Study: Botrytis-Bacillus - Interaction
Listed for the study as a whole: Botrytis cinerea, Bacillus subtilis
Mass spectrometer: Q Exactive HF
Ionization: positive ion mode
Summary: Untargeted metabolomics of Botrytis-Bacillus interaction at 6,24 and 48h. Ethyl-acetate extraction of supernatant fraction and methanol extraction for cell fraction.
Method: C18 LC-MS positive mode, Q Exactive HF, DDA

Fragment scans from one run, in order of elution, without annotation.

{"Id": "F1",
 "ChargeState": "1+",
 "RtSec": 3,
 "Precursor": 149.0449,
 "peak_list": [[58.0125, 9], [59.9163, 8], [65.0390, 14], [73.0472, 48], [75.0266, 23], [91.0578, 100], [93.0372, 52], [115.9698, 22], [116.9660, 9], [121.0290, 43], [121.0377, 9], [133.0143, 11], [138.9858, 12], [149.0444, 66]]}

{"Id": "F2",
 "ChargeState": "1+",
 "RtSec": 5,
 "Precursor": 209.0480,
 "peak_list": [[185.9271, 24], [203.9381, 100], [209.0478, 33]]}

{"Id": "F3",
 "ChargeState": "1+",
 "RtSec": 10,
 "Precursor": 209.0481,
 "peak_list": [[115.9699, 18], [143.9647, 22], [151.8230, 14], [203.9385, 100], [209.0467, 28]]}

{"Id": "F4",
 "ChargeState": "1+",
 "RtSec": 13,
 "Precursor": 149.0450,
 "peak_list": [[65.0392, 11], [73.0472, 55], [75.0268, 34], [79.9495, 15], [91.0579, 100], [93.0373, 53], [115.9700, 34], [116.9665, 15], [120.1099, 12], [121.0286, 47], [121.0658, 13], [149.0443, 59]]}

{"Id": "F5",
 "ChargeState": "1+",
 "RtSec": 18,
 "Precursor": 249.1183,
 "peak_list": [[81.0340, 4], [98.9759, 13], [111.0558, 11], [116.9864, 9], [131.0551, 6], [134.9963, 7], [141.0653, 4], [149.0664, 14], [159.0502, 46], [165.0435, 3], [167.0814, 13], [177.0607, 100], [185.0920, 17], [189.0431, 7], [194.9773, 4], [207.0534, 6], [221.0882, 8]]}

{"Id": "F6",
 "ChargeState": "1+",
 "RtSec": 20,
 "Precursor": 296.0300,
 "peak_list": [[73.0657, 3], [135.9565, 7], [147.9926, 6], [153.9671, 11], [163.9890, 4], [166.0031, 5], [167.9828, 3], [181.9984, 4], [184.0147, 4], [190.0045, 5], [205.9985, 16], [208.0140, 100], [220.0157, 5], [226.0241, 11]]}

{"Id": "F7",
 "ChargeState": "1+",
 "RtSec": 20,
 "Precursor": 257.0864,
 "peak_list": [[56.9655, 8], [80.9457, 4], [98.9565, 6], [109.1013, 5], [116.9664, 68], [130.9817, 9], [134.8312, 4], [142.9821, 35], [147.0326, 9], [153.0020, 6], [156.9970, 11], [162.0569, 3], [165.0430, 10], [166.9823, 5], [168.9973, 26], [171.0132, 100], [183.0128, 5], [185.0065, 14], [185.0288, 11], [199.0445, 6], [202.9850, 4], [203.0165, 11], [206.9109, 4], [207.0489, 11], [225.0599, 81], [239.0517, 6], [243.0711, 11]]}

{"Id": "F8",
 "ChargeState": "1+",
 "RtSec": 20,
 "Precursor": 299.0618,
 "peak_list": [[91.0571, 5], [171.0134, 5], [211.0093, 6], [224.1404, 7], [224.1610, 8], [225.0603, 6], [227.0374, 5], [281.0515, 6], [283.0306, 16], [285.0277, 17], [299.0629, 100]]}

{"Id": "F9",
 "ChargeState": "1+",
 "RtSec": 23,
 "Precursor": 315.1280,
 "peak_list": [[98.9568, 3], [116.9664, 37], [142.9819, 30], [153.0031, 5], [154.9820, 5], [156.9979, 7], [166.9824, 5], [168.9974, 20], [171.0130, 85], [199.0440, 5], [207.0498, 6], [222.2114, 6], [225.0600, 100], [243.0705, 36], [283.1076, 3], [315.1279, 5]]}

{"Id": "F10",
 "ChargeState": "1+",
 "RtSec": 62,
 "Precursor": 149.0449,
 "peak_list": [[73.0474, 51], [75.0268, 21], [91.0579, 100], [93.0374, 48], [115.9703, 27], [116.9663, 13], [121.0286, 39], [121.0651, 14], [149.0447, 54]]}

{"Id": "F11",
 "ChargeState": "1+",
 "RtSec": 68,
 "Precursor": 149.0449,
 "peak_list": [[73.0473, 37], [75.0266, 32], [91.0579, 100], [93.0369, 43], [115.9702, 16], [121.0285, 39], [121.0648, 15], [138.9864, 13], [149.0444, 51]]}

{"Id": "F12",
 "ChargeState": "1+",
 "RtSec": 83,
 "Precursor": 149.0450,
 "peak_list": [[70.9255, 9], [73.0473, 44], [75.0267, 26], [91.0580, 100], [93.0373, 54], [115.9703, 35], [121.0285, 41], [121.0389, 10], [121.0648, 14], [131.0327, 10], [149.0443, 46]]}

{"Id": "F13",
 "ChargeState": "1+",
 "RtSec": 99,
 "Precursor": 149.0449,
 "peak_list": [[65.0391, 22], [73.0472, 43], [75.0267, 25], [79.9491, 10], [91.0580, 100], [93.0366, 35], [102.1092, 9], [115.9701, 26], [116.9665, 13], [121.0283, 35], [121.0397, 10], [138.9860, 12], [149.0446, 43]]}

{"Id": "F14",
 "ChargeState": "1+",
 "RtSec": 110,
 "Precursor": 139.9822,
 "peak_list": [[56.9655, 3], [74.0971, 4], [80.9457, 20], [98.9561, 7], [116.9663, 100], [139.9822, 53]]}

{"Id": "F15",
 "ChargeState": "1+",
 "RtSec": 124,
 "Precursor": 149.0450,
 "peak_list": [[73.0473, 47], [75.0270, 27], [91.0582, 100], [93.0373, 63], [115.9701, 27], [121.0284, 59], [121.0390, 20], [121.0653, 12], [129.1044, 11], [138.9868, 17], [149.0447, 54]]}

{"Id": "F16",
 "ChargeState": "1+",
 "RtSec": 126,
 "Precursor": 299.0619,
 "peak_list": [[71.9072, 4], [73.0471, 5], [91.0577, 9], [211.0873, 9], [223.0858, 30], [249.1002, 8], [267.1127, 87], [281.0509, 7], [283.0305, 17], [285.0287, 11], [285.1272, 4], [299.0615, 100]]}

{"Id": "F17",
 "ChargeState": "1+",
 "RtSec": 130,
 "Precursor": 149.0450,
 "peak_list": [[65.0392, 8], [73.0473, 30], [73.0967, 7], [75.0267, 20], [91.0580, 100], [93.0372, 34], [103.1248, 7], [111.0460, 7], [115.9699, 20], [121.0285, 26], [121.0394, 11], [149.0450, 44]]}

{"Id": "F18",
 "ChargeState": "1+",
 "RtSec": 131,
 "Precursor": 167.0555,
 "peak_list": [[116.9655, 18], [125.0605, 20], [125.0708, 100], [153.1493, 20], [167.0551, 62]]}

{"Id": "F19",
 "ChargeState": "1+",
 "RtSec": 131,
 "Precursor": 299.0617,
 "peak_list": [[91.0574, 6], [210.8132, 5], [223.0873, 7], [266.9992, 5], [267.1119, 34], [281.0506, 7], [283.0301, 25], [285.0284, 9], [299.0617, 100]]}

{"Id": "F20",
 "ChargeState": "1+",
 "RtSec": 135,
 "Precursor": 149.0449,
 "peak_list": [[65.0393, 16], [71.8766, 9], [73.0474, 47], [75.0268, 34], [91.0582, 100], [93.0374, 61], [93.0702, 19], [94.1105, 10], [115.9706, 26], [116.9660, 21], [121.0285, 42], [138.9865, 16], [149.0448, 63]]}

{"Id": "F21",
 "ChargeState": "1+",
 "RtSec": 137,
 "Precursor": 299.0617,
 "peak_list": [[71.8955, 5], [73.0472, 7], [89.9061, 5], [222.0628, 23], [223.0855, 9], [267.1134, 38], [283.0308, 24], [285.0261, 12], [299.0618, 100]]}

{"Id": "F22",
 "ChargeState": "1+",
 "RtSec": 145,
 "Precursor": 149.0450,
 "peak_list": [[65.0392, 24], [73.0474, 50], [75.0268, 24], [91.0582, 100], [93.0371, 59], [108.1343, 10], [115.9701, 22], [121.0285, 37], [121.0645, 15], [149.0452, 58]]}

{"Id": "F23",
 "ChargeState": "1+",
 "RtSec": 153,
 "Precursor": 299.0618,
 "peak_list": [[82.8742, 5], [266.7371, 6], [266.9996, 7], [267.1135, 7], [283.0306, 28], [285.0280, 12], [299.0612, 100]]}

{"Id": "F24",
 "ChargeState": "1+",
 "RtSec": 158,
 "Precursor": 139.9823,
 "peak_list": [[57.9355, 3], [74.0970, 14], [80.9457, 21], [95.0492, 4], [98.9559, 8], [116.9661, 100], [139.9820, 45]]}

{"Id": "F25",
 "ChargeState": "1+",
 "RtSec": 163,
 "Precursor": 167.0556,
 "peak_list": [[79.0548, 30], [93.0702, 100], [107.0856, 80], [121.1017, 72], [167.0550, 83]]}

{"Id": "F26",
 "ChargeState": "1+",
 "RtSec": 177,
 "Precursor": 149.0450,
 "peak_list": [[54.0198, 12], [56.9105, 13], [65.0390, 24], [73.0471, 43], [75.0264, 24], [91.0578, 100], [93.0367, 48], [115.9700, 30], [121.0286, 64], [121.0373, 11], [149.0447, 39]]}

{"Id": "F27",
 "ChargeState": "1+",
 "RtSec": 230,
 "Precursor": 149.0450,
 "peak_list": [[73.0474, 47], [75.0268, 26], [91.0579, 100], [93.0370, 45], [121.0284, 31], [149.0450, 49]]}

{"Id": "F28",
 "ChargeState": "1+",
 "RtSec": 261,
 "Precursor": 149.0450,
 "peak_list": [[65.0392, 21], [73.0474, 53], [75.0267, 27], [91.0579, 100], [93.0368, 50], [121.0285, 60], [149.0445, 76]]}

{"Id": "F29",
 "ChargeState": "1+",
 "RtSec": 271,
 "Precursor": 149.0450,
 "peak_list": [[73.0473, 31], [75.0266, 24], [77.0077, 12], [91.0578, 100], [93.0374, 66], [121.0287, 67], [121.0378, 18], [121.0647, 20], [149.0448, 54]]}

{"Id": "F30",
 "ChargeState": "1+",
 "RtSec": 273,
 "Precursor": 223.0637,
 "peak_list": [[57.0705, 56], [73.0472, 84], [91.0576, 91], [95.0858, 100], [149.0232, 59], [223.0632, 96]]}

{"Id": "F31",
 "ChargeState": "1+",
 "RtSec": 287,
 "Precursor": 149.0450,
 "peak_list": [[65.0392, 21], [73.0473, 59], [75.0267, 37], [91.0578, 100], [93.0369, 59], [121.0287, 72], [121.0394, 31], [146.8831, 15], [149.0444, 66]]}

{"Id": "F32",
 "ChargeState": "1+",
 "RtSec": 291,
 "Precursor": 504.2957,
 "peak_list": [[57.0706, 10], [74.0970, 100], [133.0649, 16], [297.1322, 6]]}

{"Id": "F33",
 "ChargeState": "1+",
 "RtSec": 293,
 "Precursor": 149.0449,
 "peak_list": [[65.0393, 14], [70.0081, 11], [73.0471, 48], [75.0267, 31], [91.0579, 100], [93.0375, 56], [121.0290, 74], [121.0378, 20], [149.0449, 54]]}

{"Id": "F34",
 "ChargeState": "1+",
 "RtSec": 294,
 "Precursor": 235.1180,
 "peak_list": [[151.0242, 11], [153.0036, 10], [155.0190, 45], [156.9983, 13], [169.0347, 86], [171.0139, 100], [172.9933, 11], [179.0550, 8], [181.0353, 5], [183.0503, 29], [185.0299, 5], [197.0659, 84], [199.0452, 49], [207.0866, 6], [211.0811, 5], [225.0971, 80], [227.0766, 28]]}

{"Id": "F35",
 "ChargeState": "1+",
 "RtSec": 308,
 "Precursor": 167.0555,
 "peak_list": [[95.0496, 100], [121.0282, 10], [149.0593, 17], [167.0550, 8]]}

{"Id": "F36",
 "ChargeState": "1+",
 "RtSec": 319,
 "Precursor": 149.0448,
 "peak_list": [[65.0391, 17], [73.0472, 34], [75.0267, 32], [91.0580, 100], [93.0370, 50], [97.0092, 13], [121.0284, 65], [149.0451, 58]]}

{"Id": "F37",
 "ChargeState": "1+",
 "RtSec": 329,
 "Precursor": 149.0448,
 "peak_list": [[65.0391, 32], [73.0473, 63], [75.0267, 28], [91.0579, 100], [93.0366, 47], [111.0436, 16], [121.0287, 90], [121.0381, 17], [149.0453, 38]]}

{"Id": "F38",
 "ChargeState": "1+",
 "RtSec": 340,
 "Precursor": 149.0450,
 "peak_list": [[65.0393, 12], [73.0473, 26], [75.0267, 28], [91.0579, 100], [93.0366, 39], [121.0287, 52], [149.0447, 42]]}

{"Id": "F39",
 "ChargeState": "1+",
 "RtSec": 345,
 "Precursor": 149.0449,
 "peak_list": [[65.0394, 22], [70.0068, 12], [70.9404, 11], [73.0474, 48], [75.0267, 18], [91.0579, 100], [93.0372, 41], [121.0202, 14], [121.0287, 57], [121.0384, 18], [149.0449, 51]]}

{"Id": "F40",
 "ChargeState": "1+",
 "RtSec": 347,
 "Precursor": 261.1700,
 "peak_list": [[151.0241, 13], [153.0035, 6], [155.0190, 24], [156.9985, 7], [165.0404, 3], [167.0555, 18], [169.0347, 100], [171.0139, 70], [172.9930, 7], [177.0765, 3], [179.0554, 9], [181.0347, 3], [181.0710, 14], [183.0504, 19], [185.0298, 5], [195.0867, 30], [197.0661, 100], [199.0453, 51], [205.1076, 4], [207.0864, 9], [209.1023, 22], [211.0814, 6], [220.8020, 4], [223.1180, 52], [225.0972, 88], [227.0764, 28], [233.1390, 4], [235.1182, 5], [237.1334, 21], [251.1494, 64], [253.1286, 33]]}
